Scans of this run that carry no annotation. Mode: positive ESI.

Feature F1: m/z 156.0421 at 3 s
72.9378;47
73.9383;4
74.0971;18
74.9382;3
84.0548;3
90.9484;15
113.9640;62
114.9670;4
115.9645;9
130.0631;13
131.9744;43
132.9757;3
133.9752;5
156.0422;100

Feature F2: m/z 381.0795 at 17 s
72.0816;8
84.0450;7
84.0815;15
84.9602;9
110.0722;9
127.0868;8
129.1028;10
138.9319;6
154.0838;11
250.9400;8
257.0102;10
282.9722;13
298.1176;8
381.0789;100

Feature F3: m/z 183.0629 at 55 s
66.8991;4
95.0498;7
101.9503;4
105.8582;4
113.9639;20
131.9744;13
159.9680;5
177.9546;6
183.0629;100

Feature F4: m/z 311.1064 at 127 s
55.0551;4
197.0901;6
211.0524;27
279.7939;6
311.1062;100

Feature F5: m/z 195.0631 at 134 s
51.9082;3
58.0661;23
70.9164;4
84.9602;5
109.8940;4
135.0443;100
136.0477;12
138.0663;34
195.0633;12

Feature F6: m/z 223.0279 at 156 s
56.9656;12
69.0994;5
84.0815;7
176.9817;7
193.0223;6
205.0175;18
223.0279;100

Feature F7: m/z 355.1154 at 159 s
83.0610;6
86.0969;12
101.0101;6
143.8227;5
196.1446;14
355.1155;100

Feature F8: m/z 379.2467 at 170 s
50.0674;5
70.0660;7
84.0813;10
86.0971;19
173.1734;7
187.1447;19
267.7840;7
276.9981;7
313.0749;6
379.2469;100

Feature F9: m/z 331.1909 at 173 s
93.0709;8
95.0859;8
105.0708;8
109.1303;7
119.0860;11
145.1009;9
159.0806;7
159.1177;7
161.0957;10
183.1177;8
270.1592;8
285.1847;7
313.2174;15
331.1919;100

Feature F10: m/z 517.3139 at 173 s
70.0658;9
72.0810;7
86.0970;14
133.0862;9
140.0692;7
245.2112;8
415.9829;8
517.3185;100

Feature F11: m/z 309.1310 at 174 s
55.0553;3
83.0861;7
84.0812;7
86.0973;7
118.9715;3
126.0915;12
165.0551;5
195.0626;4
291.8598;4
309.1314;100

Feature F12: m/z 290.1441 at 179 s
60.0452;9
108.0815;5
160.0506;10
166.0862;54
167.0898;7
168.1017;10
178.0613;55
204.1018;9
228.1132;65
229.1169;6
246.1238;28
274.1184;100
274.1457;8
275.1254;7

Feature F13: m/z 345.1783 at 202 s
67.0551;4
70.0656;7
86.0974;4
110.0304;4
178.0830;6
188.0689;5
190.0840;24
202.0831;9
274.9923;5
305.9764;5
327.1674;100
328.1706;13
345.1743;65

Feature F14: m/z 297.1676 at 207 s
80.0692;6
83.0860;9
85.0657;6
105.0702;6
107.0495;15
109.0652;8
145.1015;8
157.1010;11
185.1327;8
197.1327;10
200.2388;7
251.1063;9
279.2120;15
297.1657;100

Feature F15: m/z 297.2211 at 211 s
81.0707;16
85.0653;28
107.0495;39
119.0858;16
149.0601;21
157.1015;22
171.1163;16
195.1167;12
197.1330;15
215.1432;22
223.1484;19
251.1076;24
279.2104;28
297.2199;100

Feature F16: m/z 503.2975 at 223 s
86.0971;5
108.0891;4
135.1164;3
148.8076;3
254.9047;4
393.9274;4
475.0644;4
485.2873;7
503.2935;100

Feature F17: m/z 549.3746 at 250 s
215.9389;10
310.0009;8
316.7971;10
549.3722;100

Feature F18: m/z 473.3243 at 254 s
81.0705;12
95.0861;14
109.1017;15
119.0856;9
121.1014;10
175.1122;7
206.9845;6
235.1483;6
310.2243;6
455.3193;7
473.3289;100

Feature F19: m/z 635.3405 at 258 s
140.0681;15
141.0721;3
147.1917;2
148.0735;18
202.0839;39
203.0877;4
204.0634;12
206.0788;21
313.8803;2
327.1675;14
328.1722;3
331.1629;100
332.1657;6
620.1074;3

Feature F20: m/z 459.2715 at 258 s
69.0705;6
81.0705;8
93.0701;7
95.0861;9
107.0862;9
109.1015;11
119.0857;8
121.1015;6
133.1015;6
145.1014;6
159.1169;6
423.2886;10
441.2627;13
459.2683;100

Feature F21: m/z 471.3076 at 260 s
84.0815;80
105.0699;51
109.1019;79
121.1017;54
128.0707;40
162.1900;44
180.1745;41
187.1474;41
243.2069;90
269.1859;100
392.0768;40
427.3206;50
448.1774;94
453.2576;49

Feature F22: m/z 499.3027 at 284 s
54.0616;4
90.9773;10
163.0660;5
231.0881;5
264.8381;5
336.7121;5
419.0334;5
430.0615;6
481.2953;6
499.2969;100

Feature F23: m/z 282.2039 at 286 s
81.0706;7
107.0496;100
133.0646;8
239.1302;9
282.2021;57

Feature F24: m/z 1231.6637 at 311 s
102.9970;5
158.0908;6
224.0600;10
331.1354;6
349.1436;100
367.1545;40
385.1428;11
456.2156;10
510.2293;10
645.4958;6
735.0031;6
778.6291;6
787.0590;7
831.9857;7

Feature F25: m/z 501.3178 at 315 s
107.0495;100
109.9852;38
117.0180;33
140.0680;37
192.7878;41
228.7553;43
248.8546;37
286.1610;46
313.0735;38
416.7424;44
439.3214;88

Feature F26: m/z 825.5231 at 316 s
75.0723;3
80.1162;3
97.9808;3
119.8416;3
199.1450;4
413.2668;13
435.2478;100
436.2499;11
760.8625;4

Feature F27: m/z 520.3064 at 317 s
83.8677;4
109.1014;3
188.1223;4
501.3561;8
502.3550;5
520.3054;100

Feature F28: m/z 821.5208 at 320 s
102.9655;5
186.8246;5
204.8990;4
429.2312;22
447.2420;100
448.2439;28

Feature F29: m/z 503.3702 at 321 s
81.0704;7
108.8788;6
119.0859;7
125.0976;6
245.0446;6
503.3676;100

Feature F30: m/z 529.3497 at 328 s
52.9309;3
61.9062;3
74.0970;5
84.0667;3
140.0682;100
141.0717;13
304.1678;4
359.2185;4
377.2307;6
493.3188;3
511.3376;9
529.3544;60

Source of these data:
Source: Rattus norvegicus
MS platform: Q Exactive
This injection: extract: methanol-water methanol-water (1:1); strain: Sprague Dawley; time: time point 3; material: feces; treatment: control diet; latitude and longitude as deposited: 42.06 N, 87.67 W; sleep: sleep deprivation; method: C18 reverse phase, positive mode, Q Exactive
Project: ONR Primary - Stool and Plasma
Keywords: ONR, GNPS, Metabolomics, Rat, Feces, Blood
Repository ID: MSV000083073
